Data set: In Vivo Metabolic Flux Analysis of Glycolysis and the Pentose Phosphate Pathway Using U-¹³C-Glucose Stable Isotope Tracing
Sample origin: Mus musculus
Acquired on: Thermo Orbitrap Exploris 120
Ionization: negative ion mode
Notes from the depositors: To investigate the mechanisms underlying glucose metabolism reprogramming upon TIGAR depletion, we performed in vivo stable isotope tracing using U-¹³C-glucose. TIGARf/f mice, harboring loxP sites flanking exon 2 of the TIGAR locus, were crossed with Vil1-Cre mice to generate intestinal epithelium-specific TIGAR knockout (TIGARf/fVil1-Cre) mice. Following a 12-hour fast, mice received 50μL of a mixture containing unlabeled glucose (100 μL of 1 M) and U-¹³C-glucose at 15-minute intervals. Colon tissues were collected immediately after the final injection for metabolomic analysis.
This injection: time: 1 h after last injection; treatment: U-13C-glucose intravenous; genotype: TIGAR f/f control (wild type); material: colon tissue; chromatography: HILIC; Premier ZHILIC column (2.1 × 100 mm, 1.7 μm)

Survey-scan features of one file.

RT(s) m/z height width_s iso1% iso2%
21 441.3222 6.8e5 1 - -
21 463.3060 6.0e5 2 - -
21 475.2617 5.4e5 2 - -
21 685.4814 4.7e5 2 - -
21 96.2791 4.5e5 1 - -
21 543.2964 4.4e5 2 - -
21 313.0786 4.3e5 1 - -
21 739.5879 4.3e5 1 - -
21 90.8342 4.3e5 2 - -
21 415.2623 3.6e5 1 - -
21 225.0252 3.4e5 2 - -
21 235.9736 3.0e5 1 - -
21 433.2150 2.9e5 2 - -
21 412.2186 2.8e5 1 - -
21 93.7248 2.4e5 1 - -
21 361.3110 1.5e6 1 - -
21 815.4869 1.3e6 2 48 -
21 365.3424 1.1e6 2 - -
21 791.4866 1.1e6 2 57 -
21 339.3266 8.4e5 1 - -
21 363.3269 8.1e5 1 - -
21 250.1448 7.7e5 1 - -
21 839.4863 7.3e5 2 - -
21 277.1661 5.7e5 1 - -
21 737.5131 4.2e5 2 - -
21 134.0472 3.9e5 14 - -
21 299.0265 3.7e5 2 - -
21 91.0582 3.0e5 1 - -
21 297.2800 1.2e6 3 - -
21 658.5164 9.7e5 2 - -
21 659.5252 8.8e5 1 - -
21 892.6073 7.7e5 2 32 -
21 735.4977 2.5e5 2 - -
21 680.5007 1.6e6 3 39 -
21 771.5180 1.6e6 3 - -
21 311.2954 1.3e6 3 - -
21 706.5159 1.1e6 2 - -
21 611.5258 1.1e6 2 - -
21 702.4849 9.5e5 2 - -
21 639.5572 7.8e5 1 - -
21 678.4846 6.0e5 2 - -
21 387.2519 5.0e5 1 - -
22 838.5601 1.5e6 4 51 -
22 824.5815 1.4e6 3 60 -
22 381.3373 1.4e6 3 - -
22 319.2644 1.3e6 3 - -
22 788.5231 8.3e5 4 - -
22 70.3122 7.5e5 3 - -
22 76.3124 6.3e5 2 - -
22 355.3218 5.9e5 3 - -
22 850.5961 5.5e5 2 - -
22 773.5324 1.6e6 3 62 -
22 155.0269 1.3e6 1 - -
22 317.2483 1.1e6 2 - -
23 720.4970 1.0e6 3 - -
23 75.8086 6.9e5 3 - -
23 745.5021 1.2e6 3 - -
23 191.1805 1.1e6 4 - -
23 390.2683 1.4e6 2 - -
23 229.1961 1.2e6 3 - -
23 762.5073 1.2e6 3 65 -
23 519.3204 1.2e6 3 - -
23 291.2329 1.2e6 4 - -
23 766.5386 1.1e6 4 - -
23 293.2486 1.0e6 4 - -
23 385.2359 9.5e5 4 - -
23 738.5078 1.2e6 3 - -
23 363.2517 1.2e6 5 - -
23 297.1532 1.0e6 3 - -
23 556.2678 8.6e5 1 - -
23 249.1497 8.0e5 4 - -
23 434.2757 7.7e5 2 - -
23 790.5392 7.5e5 2 - -
23 410.2374 7.2e5 3 - -
23 205.1961 6.7e5 3 - -
23 606.9429 6.0e5 5 - -
23 81.8086 5.2e5 3 - -
24 362.2369 1.6e6 3 - -
24 451.2829 1.4e6 2 - -
24 388.2528 1.2e6 3 - -
24 386.2370 8.6e5 2 - -
24 631.4710 5.9e5 3 - -
24 557.4568 4.9e5 2 - -
24 433.2723 1.5e6 3 - -
24 437.3037 1.4e6 3 - -
24 268.2363 1.2e6 3 - -
24 347.2591 1.1e6 2 - -
24 767.5424 8.5e5 3 - -
24 260.2464 8.1e5 3 - -
24 312.1721 5.7e5 3 - -
24 437.2672 1.0e6 2 - -
24 116.9286 7.9e5 6 - -
24 447.2516 7.0e5 2 - -
24 408.2601 1.6e6 3 - -
24 299.2017 1.4e6 2 - -
24 409.2359 7.3e5 2 - -
24 762.5287 6.3e5 3 - -
24 736.4920 5.7e5 1 - -
25 239.2016 1.4e6 3 - -
25 361.2360 1.0e6 3 - -
25 436.2914 9.9e5 2 - -
25 379.2254 9.3e5 5 - -
25 343.2278 7.8e5 3 - -
25 424.2550 7.7e5 2 - -
25 237.1860 6.4e5 2 - -
25 464.2781 4.8e5 6 - -
25 249.1860 1.6e6 3 - -
25 423.2517 1.5e6 4 - -
25 449.2673 1.4e6 3 - -
25 265.2174 6.5e5 3 - -
25 89.0244 6.1e5 2 - -
25 275.2017 4.9e5 2 - -
25 708.4460 4.5e5 1 - -
25 135.0452 1.3e6 2 - -
25 759.5655 4.5e5 2 - -
26 630.3412 1.3e6 4 - -
26 168.9894 8.8e5 18 - -
26 239.1288 7.4e5 2 - -
26 195.1390 7.2e5 2 - -
26 307.2278 5.2e5 1 - -
26 223.1340 2.7e5 1 - -
26 280.1999 8.4e5 3 - -
26 387.2517 7.8e5 4 - -
26 305.2604 7.0e5 3 - -
26 377.0700 5.7e5 1 - -
26 582.3409 4.0e5 5 - -
26 403.2255 3.1e5 2 - -
26 522.3202 2.7e5 3 - -
26 101.0608 2.7e5 8 - -
26 293.2122 9.2e5 3 - -
26 761.5815 9.0e5 4 61 -
26 508.3046 8.2e5 4 26 -
26 112.0517 7.6e5 31 - -
26 255.1966 5.2e5 4 - -
26 841.5020 3.3e5 1 - -
26 359.2226 2.5e5 3 - -
26 305.2397 1.2e6 3 - -
26 200.1737 6.2e5 2 - -
26 277.1809 5.6e5 2 - -
26 298.1296 5.0e5 27 - -
26 631.3447 4.9e5 2 - -
26 257.2123 4.0e5 2 - -
26 283.2279 3.2e5 2 - -
26 802.5968 2.8e5 3 - -
26 219.1390 2.1e5 2 - -
27 134.8947 1.6e6 3 - -
27 249.1530 1.3e6 2 - -
27 138.0197 1.2e6 1 - -
27 530.2892 9.8e5 5 - -
27 197.1547 9.4e5 4 18 -
27 211.1703 6.6e5 3 - -
27 532.3046 4.1e5 4 - -
27 135.8948 2.9e5 4 - -
27 360.2989 2.7e5 2 - -
27 664.4555 2.4e5 2 - -
27 487.3096 2.3e5 2 - -
27 792.5745 2.2e5 4 - -
27 363.2403 1.8e5 2 - -
27 281.2124 1.1e6 3 - -
27 839.5635 5.9e5 5 - -
27 453.3009 5.8e5 3 40 -
27 229.1810 3.6e5 3 - -
27 417.3223 3.2e5 4 - -
27 233.1547 2.6e5 2 - -
27 560.3077 2.3e5 2 - -
27 638.4406 1.8e5 3 - -
27 580.3255 1.7e5 2 - -
27 341.2697 1.7e5 3 - -
27 185.1547 1.3e6 2 13 -
27 813.5485 6.8e5 5 - -
27 254.1398 2.9e5 4 - -
27 261.1861 2.6e5 1 - -
27 119.0170 2.1e5 4 - -
27 480.2734 6.0e5 5 - -
27 187.0877 4.2e5 1 - -
27 214.0986 3.9e5 1 - -
27 375.2905 3.9e5 4 - -
27 214.1448 2.9e5 4 - -
27 248.1326 2.9e5 2 - -
27 174.0561 1.8e5 1 - -
27 828.6125 1.7e5 4 - -
28 883.5341 1.1e6 5 57 -
28 557.2895 8.6e5 5 45 -
28 556.3045 7.7e5 5 - -
28 183.0047 5.6e5 1 - -
28 267.1967 5.5e5 3 19 -
28 485.3272 5.4e5 4 34 -
28 787.5325 5.0e5 4 - -
28 626.3464 4.0e5 5 - -
28 596.3933 3.9e5 5 - -
28 554.2896 3.8e5 4 - -
28 881.5180 3.5e5 5 68 -
28 634.4089 3.4e5 5 - -
28 558.3334 3.3e5 2 - -
28 862.5532 3.2e5 6 - -
28 804.6122 3.1e5 3 - -
28 909.5495 2.9e5 5 53 -
28 131.0714 2.8e5 3 - -
28 531.2925 2.8e5 4 - -
28 850.5964 2.5e5 3 - -
